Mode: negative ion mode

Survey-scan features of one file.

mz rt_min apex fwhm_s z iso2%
299.778 3.62 3.2e1 17 - -
739.182 3.71 7.2e3 4 - -
741.192 3.71 8.4e2 3 - -
841.108 3.71 5.0e2 4 - -
843.105 3.71 2.6e2 3 - -
879.074 3.71 1.8e2 3 - -
240.857 3.71 3.8e1 27 - -
310.773 3.74 3.4e1 12 - -
450.043 3.76 3.1e2 4 - -
386.105 3.79 1.1e3 4 - -
533.017 3.79 9.7e2 4 - -
530.992 3.79 8.1e2 3 - -
223.051 3.79 5.7e2 4 - -
528.987 3.79 5.0e2 3 - -
529.997 3.79 4.5e2 3 - -
524.989 3.79 3.8e2 4 - -
535.022 3.79 3.6e2 4 - -
526.018 3.79 3.2e2 4 - -
247.052 3.79 2.6e2 6 - -
824.119 3.79 2.6e2 6 - -
122.964 3.79 2.1e2 6 - -
325.080 3.79 2.0e2 4 - -
652.868 3.79 1.8e2 4 - -
970.022 3.79 1.0e2 3 - -
732.817 3.79 9.6e1 5 - -
657.865 3.79 9.5e1 3 - -
592.946 3.79 5.8e1 5 - -
588.959 3.81 2.0e2 5 - -
771.179 3.81 8.6e1 11 - -
248.928 3.83 3.9e1 33 - -
593.131 3.84 4.2e2 4 - -
231.058 3.86 4.5e2 4 - -
303.774 3.86 3.7e1 8 - -
477.044 3.89 1.8e3 3 1 -
755.179 3.89 9.3e1 5 1 -
482.041 3.89 5.6e1 7 - -
307.774 3.91 4.2e1 15 - -
549.062 3.93 1.4e2 7 - -
223.052 3.93 1.3e2 5 - -
609.123 3.95 3.7e3 4 1 8
385.099 3.95 7.5e2 3 - -
711.050 3.95 4.8e2 4 - -
301.776 4.01 3.3e1 8 - -
144.892 4.05 3.2e1 22 - -
755.181 4.06 1.4e2 7 - -
300.779 4.06 4.4e1 24 - -
362.718 4.06 3.4e1 12 - -
242.854 4.06 3.3e1 13 - -
362.708 4.08 3.5e1 7 - -
308.774 4.10 5.7e1 74 - -
1341.295 4.12 1.8e2 7 1 -
826.222 4.12 1.3e2 3 - -
648.141 4.12 1.2e2 5 2 -
305.773 4.12 5.7e1 20 - -
302.774 4.15 6.9e1 32 - -
307.771 4.15 4.9e1 10 - -
306.778 4.17 6.3e1 6 - -
303.775 4.17 3.8e1 13 - -
248.930 4.17 3.6e1 26 - -
310.769 4.17 3.3e1 15 - -
739.184 4.18 2.0e2 4 - -
593.127 4.23 1.1e4 6 - -
594.138 4.23 2.6e3 4 - -
695.051 4.23 5.5e2 5 1 -
739.017 4.23 4.6e2 4 - -
1187.275 4.23 4.5e2 4 - -
402.076 4.23 3.5e2 6 - -
733.017 4.23 2.3e2 5 - -
596.146 4.23 2.2e2 5 - -
693.054 4.23 9.4e1 5 - -
337.033 4.23 8.2e1 4 - -
800.973 4.23 6.9e1 3 - -
689.047 4.23 5.6e1 4 - -
790.952 4.23 4.5e1 4 - -
1359.317 4.27 6.5e1 7 1 -
719.011 4.27 4.7e1 5 - -
307.775 4.29 4.5e1 10 - -
739.176 4.32 4.8e1 9 - -
303.776 4.34 4.3e1 14 - -
242.856 4.35 3.1e1 6 - -
301.775 4.39 3.8e1 52 - -
364.713 4.39 3.4e1 8 - -
307.771 4.40 4.7e1 14 - -
305.773 4.42 5.4e1 7 - -
298.778 4.42 3.1e1 10 - -
143.893 4.46 3.1e1 64 - -
480.048 4.47 1.4e3 4 - -
580.965 4.47 6.9e1 6 - -
684.884 4.47 5.6e1 6 - -
477.042 4.49 2.7e3 4 1 20
446.029 4.49 1.1e3 4 - -
447.035 4.49 5.9e2 4 - -
680.878 4.49 1.2e2 4 - -
571.966 4.49 9.4e1 5 - -
306.774 4.51 6.6e1 13 - -
248.932 4.51 3.4e1 9 - -
679.059 4.57 9.2e2 4 - -
723.023 4.57 7.0e2 3 - -
725.043 4.57 6.1e2 3 - -
721.024 4.57 5.1e2 3 - -
681.055 4.57 4.9e2 4 1 21
722.023 4.57 4.2e2 3 - -
780.977 4.57 2.5e2 3 - -
718.037 4.57 1.9e2 3 - -
672.056 4.57 1.8e2 4 - -
782.978 4.57 1.6e2 3 - -
778.960 4.57 1.3e2 7 - -
659.100 4.57 1.0e2 3 - -
848.913 4.57 8.7e1 3 - -
818.941 4.57 7.2e1 5 - -
240.859 4.57 3.8e1 15 - -
745.031 4.57 3.6e1 4 - -
577.135 4.59 1.9e4 3 1 6
303.780 4.61 3.9e1 11 - -
607.145 4.64 1.4e2 4 - -
301.779 4.64 3.3e1 10 - -
521.184 4.66 5.9e1 4 - -
300.779 4.66 4.2e1 14 - -
306.771 4.69 6.7e1 10 - -
202.888 4.71 3.2e1 21 - -
310.769 4.73 3.7e1 9 - -
304.775 4.76 7.3e1 39 - -
162.886 4.78 2.0e2 670 - -
303.774 4.78 4.4e1 33 - -
510.054 4.81 1.3e2 4 - -
1375.291 4.81 6.4e1 6 1 -
735.046 4.85 1.6e3 3 1 49
224.059 4.85 4.3e2 5 - -
732.037 4.85 3.7e2 3 - -
733.046 4.85 3.4e2 3 1 -
805.005 4.85 2.3e2 3 - -
739.037 4.85 2.1e2 3 - -
164.041 4.85 1.7e2 4 - -
484.949 4.85 1.6e2 4 - -
440.982 4.85 1.6e2 4 - -
729.049 4.85 1.6e2 3 - -
483.963 4.85 1.2e2 5 - -
876.937 4.85 1.1e2 4 - -
840.964 4.85 7.9e1 4 - -
512.941 4.85 6.4e1 3 - -
114.998 4.85 5.8e1 8 - -
585.871 4.85 4.2e1 5 - -
190.882 4.85 4.0e1 15 - -
240.855 4.85 4.0e1 36 - -
243.851 4.85 3.2e1 26 - -
216.891 4.85 3.2e1 6 - -
339.060 4.86 5.8e2 3 1 -
396.994 4.86 1.2e2 4 - -
590.901 4.86 1.0e2 5 - -
580.873 4.86 6.4e1 5 - -
677.113 4.86 6.4e1 5 - -
246.848 4.86 3.3e1 4 - -
738.820 4.88 4.9e1 6 - -
577.135 4.90 4.2e1 10 - -
248.930 4.90 3.5e1 45 - -
250.933 4.91 3.4e1 28 - -
223.051 4.93 4.7e2 5 - -
133.007 4.95 1.2e2 6 - -
699.896 4.98 7.9e1 4 - -
620.931 4.98 5.1e1 6 - -
495.065 5.00 1.0e3 4 - -
496.063 5.00 7.3e2 3 1 -
549.980 5.00 2.1e2 4 - -
447.076 5.02 5.0e1 5 - -
307.769 5.02 4.7e1 11 - -
302.774 5.07 6.6e1 19 - -
416.091 5.10 2.8e2 7 - -
305.774 5.12 6.4e1 97 - -
140.894 5.14 3.8e1 21 - -
242.856 5.14 3.1e1 11 - -
307.773 5.15 4.9e1 68 - -
301.778 5.17 3.7e1 8 - -
300.776 5.20 4.3e1 29 - -
303.776 5.20 3.8e1 7 - -
462.074 5.25 1.9e3 4 - -
478.071 5.25 5.2e2 5 1 24
464.074 5.25 3.7e2 4 - -
164.885 5.32 9.8e1 17 - -
301.772 5.32 3.5e1 16 - -
304.773 5.36 8.8e1 42 - -
360.712 5.36 3.1e1 9 - -
840.985 5.39 1.0e2 4 - -
591.149 5.41 1.4e3 5 1 10
693.072 5.41 2.9e2 4 - -
240.858 5.41 4.4e1 9 - -
725.182 5.42 6.1e1 4 1 -
302.778 5.42 6.1e1 19 - -
308.770 5.51 5.0e1 11 - -
248.926 5.51 3.2e1 11 - -
300.778 5.54 4.1e1 9 - -
302.774 5.56 7.4e1 14 - -
310.772 5.56 3.8e1 20 - -
307.769 5.59 4.3e1 11 - -
298.781 5.61 3.5e1 10 - -
842.988 5.71 7.8e1 7 - -
835.955 5.71 3.6e1 4 - -
591.150 5.73 1.6e3 5 1 10
693.071 5.73 3.9e2 4 1 -
737.037 5.73 1.2e2 4 - -
367.089 5.73 9.1e1 5 - -
731.045 5.73 6.3e1 5 - -
223.052 5.73 6.0e1 4 - -
832.968 5.73 4.1e1 4 - -
310.767 5.73 3.4e1 7 - -
299.773 5.73 3.3e1 21 - -
300.778 5.75 4.5e1 11 - -
301.779 5.75 3.8e1 11 - -
301.775 5.82 3.7e1 7 - -
364.718 5.82 3.2e1 10 - -
308.770 5.83 5.7e1 11 - -
304.775 5.87 7.3e1 34 - -
310.773 5.87 3.3e1 9 - -
248.930 5.88 3.1e1 29 - -
303.772 5.90 4.4e1 13 - -
308.775 5.92 5.8e1 54 - -
306.773 5.97 7.0e1 101 - -
494.086 5.99 1.5e2 4 - -
578.012 5.99 8.2e1 4 - -
476.088 6.00 2.1e3 5 1 25
492.085 6.00 7.7e2 5 - -
532.010 6.00 1.3e2 4 - -
240.856 6.02 4.0e1 35 - -
303.770 6.04 4.2e1 18 - -
310.769 6.07 3.4e1 18 - -
308.773 6.09 5.1e1 5 - -
551.156 6.16 9.1e1 5 - -
250.933 6.16 3.1e1 65 - -
693.070 6.17 6.4e1 7 1 -
301.774 6.17 4.1e1 16 - -
143.893 6.17 3.5e1 86 - -
242.855 6.17 3.2e1 23 - -
591.150 6.19 2.3e2 6 1 -
592.145 6.21 7.2e1 9 - -
300.777 6.29 4.2e1 14 - -
164.887 6.31 1.1e2 527 - -
304.771 6.31 7.0e1 13 - -
302.777 6.33 6.3e1 43 - -
144.890 6.33 4.4e1 138 - -
308.773 6.36 5.2e1 13 - -
310.775 6.45 4.0e1 21 - -
299.778 6.45 3.7e1 6 - -
240.855 6.45 3.5e1 38 - -
305.773 6.50 5.0e1 17 - -
429.782 6.55 3.2e1 24 - -
300.778 6.58 3.8e1 14 - -
366.723 6.60 3.2e1 7 - -
306.774 6.62 6.8e1 18 - -
307.776 6.67 4.3e1 34 - -
303.772 6.67 4.0e1 21 - -
161.887 6.77 9.8e1 583 - -
304.776 6.77 6.3e1 8 - -
304.773 6.79 7.6e1 39 - -
246.848 6.80 3.1e1 5 - -
308.776 6.82 5.1e1 19 - -
310.768 6.82 3.4e1 19 - -
479.235 6.85 7.2e1 12 - -
202.884 6.85 3.3e1 7 - -
344.842 6.87 3.3e1 6 - -
303.773 6.89 3.9e1 7 - -
304.776 6.94 5.7e1 7 - -
146.893 6.94 5.2e1 128 - -
300.779 6.96 4.3e1 27 - -
148.896 6.96 3.2e1 10 - -
159.887 6.97 1.2e2 384 - -
302.775 7.14 6.8e1 36 - -
307.770 7.14 4.1e1 15 - -
240.858 7.14 3.6e1 38 - -
143.893 7.16 3.2e1 30 - -
300.776 7.18 4.1e1 9 - -
301.776 7.23 4.6e1 59 - -
242.168 7.38 5.1e1 7 - -
146.893 7.38 5.1e1 117 - -
144.889 7.40 4.1e1 43 - -
305.773 7.41 5.8e1 45 - -
302.777 7.45 6.1e1 9 - -
304.774 7.52 7.6e1 50 - -
302.775 7.53 6.7e1 45 - -
308.771 7.55 5.4e1 90 - -
156.888 7.64 1.2e2 578 - -
158.886 7.65 9.8e1 626 - -
307.774 7.69 4.5e1 28 - -
160.886 7.79 1.4e2 614 - -
242.852 7.84 3.3e1 26 - -
300.776 7.87 3.8e1 30 - -
301.779 7.92 3.1e1 10 - -
305.773 7.94 4.4e1 26 - -
202.886 7.94 3.3e1 20 - -
240.858 7.96 4.6e1 28 - -
246.844 7.98 3.3e1 16 - -
144.892 8.03 4.0e1 5 - -
143.893 8.06 3.2e1 60 - -
300.780 8.18 3.6e1 14 - -
303.779 8.20 3.6e1 8 - -
304.775 8.23 6.7e1 62 - -
244.850 8.23 3.4e1 8 - -
220.819 8.32 3.2e1 14 - -
306.773 8.33 5.7e1 47 - -
302.772 8.33 5.4e1 9 - -
140.894 8.33 3.1e1 109 - -
302.776 8.40 5.5e1 54 - -
240.854 8.40 3.5e1 7 - -
159.887 8.42 1.2e2 283 - -
307.778 8.45 4.1e1 7 - -
202.887 8.45 3.5e1 34 - -
306.772 8.49 5.0e1 38 - -
144.889 8.49 4.1e1 19 - -
305.774 8.50 4.6e1 33 - -
303.774 8.52 3.7e1 27 - -
307.772 8.59 3.5e1 7 - -
240.860 8.64 3.1e1 15 - -
308.774 8.66 4.5e1 28 - -
300.779 8.69 3.1e1 10 - -
270.857 8.74 4.2e1 10 - -
144.888 8.83 3.5e1 14 - -
143.892 8.91 3.6e1 104 - -
115.916 9.01 3.7e1 64 - -
530.060 9.03 3.3e1 11 - -
240.858 9.05 3.6e1 34 - -
220.824 9.10 3.3e1 14 - -
190.881 9.12 3.2e1 39 - -
202.887 9.15 3.3e1 20 - -
634.996 9.18 3.4e1 13 - -
146.893 9.20 5.4e1 39 - -
190.883 9.20 3.4e1 16 - -
242.856 9.22 3.6e1 8 - -
302.778 9.23 4.9e1 19 - -
270.853 9.29 3.4e1 20 - -
344.842 9.30 3.4e1 26 - -
144.890 9.32 3.9e1 70 - -
304.776 9.37 4.8e1 33 - -
306.778 9.39 4.7e1 7 - -
320.746 9.39 3.2e1 10 - -
429.789 9.40 3.3e1 35 - -
240.858 9.42 3.1e1 8 - -
200.886 9.46 4.4e1 44 - -
202.885 9.47 3.9e1 12 - -
306.773 9.54 4.0e1 18 - -
303.773 9.54 3.4e1 31 - -
246.847 9.56 3.6e1 17 - -
304.772 9.68 4.7e1 10 - -
202.886 9.69 3.7e1 17 - -
115.915 9.71 3.8e1 47 - -
304.778 9.78 4.3e1 11 - -
302.776 9.80 3.8e1 21 - -
202.881 9.85 3.6e1 13 - -
174.860 9.86 3.4e1 21 - -
240.855 9.86 3.2e1 11 - -
146.894 9.97 3.8e1 15 - -
144.888 10.00 3.3e1 12 - -
304.771 10.02 3.6e1 13 - -
308.774 10.02 3.4e1 23 - -
306.775 10.05 3.8e1 14 - -
144.892 10.08 3.5e1 15 - -
429.782 10.10 3.1e1 13 - -
164.887 10.15 8.9e1 19 - -
306.771 10.19 3.4e1 7 - -
202.887 10.29 4.5e1 30 - -
146.892 10.32 4.3e1 23 - -
302.778 10.39 4.2e1 42 - -
270.859 10.46 3.8e1 16 - -
202.883 10.46 3.2e1 5 - -
307.770 10.48 3.7e1 11 - -
164.886 10.49 8.5e1 124 - -
304.774 10.51 4.0e1 27 - -
202.886 10.56 4.0e1 29 - -
308.772 10.56 3.6e1 14 - -
270.855 10.59 3.8e1 52 - -
200.886 10.61 6.6e1 57 - -
146.894 10.75 4.3e1 14 - -
306.773 10.78 3.2e1 26 - -
144.890 10.80 3.5e1 41 - -
190.879 10.82 3.2e1 14 - -
174.860 10.93 3.4e1 16 - -
429.789 10.95 3.7e1 10 - -
174.855 10.99 3.1e1 7 - -
174.856 11.14 3.2e1 19 - -
144.888 11.21 4.1e1 13 - -
146.893 11.26 4.3e1 42 - -
340.848 11.27 3.2e1 16 - -
200.884 11.29 8.1e1 52 1 -
100.930 11.29 3.5e1 42 - -
100.963 11.61 2.1e2 795 - -
200.885 11.63 8.7e1 10 - -
156.888 11.63 6.3e1 84 - -
265.138 11.68 1.2e2 18 1 -
202.887 11.68 4.3e1 12 - -
146.892 11.77 3.5e1 26 - -
158.886 11.94 6.0e1 30 - -
174.859 11.94 3.7e1 10 - -
174.856 11.95 3.3e1 27 - -
102.930 11.95 3.2e1 27 - -
146.893 12.40 3.3e1 36 - -
174.856 12.45 3.3e1 44 - -
158.883 12.52 4.2e1 16 - -
202.885 12.55 4.3e1 82 - -
340.842 12.64 3.2e1 29 - -
200.884 12.79 1.2e2 204 - -
156.887 12.79 4.7e1 19 - -
100.929 12.81 5.0e1 88 - -
311.153 12.81 3.3e1 11 - -
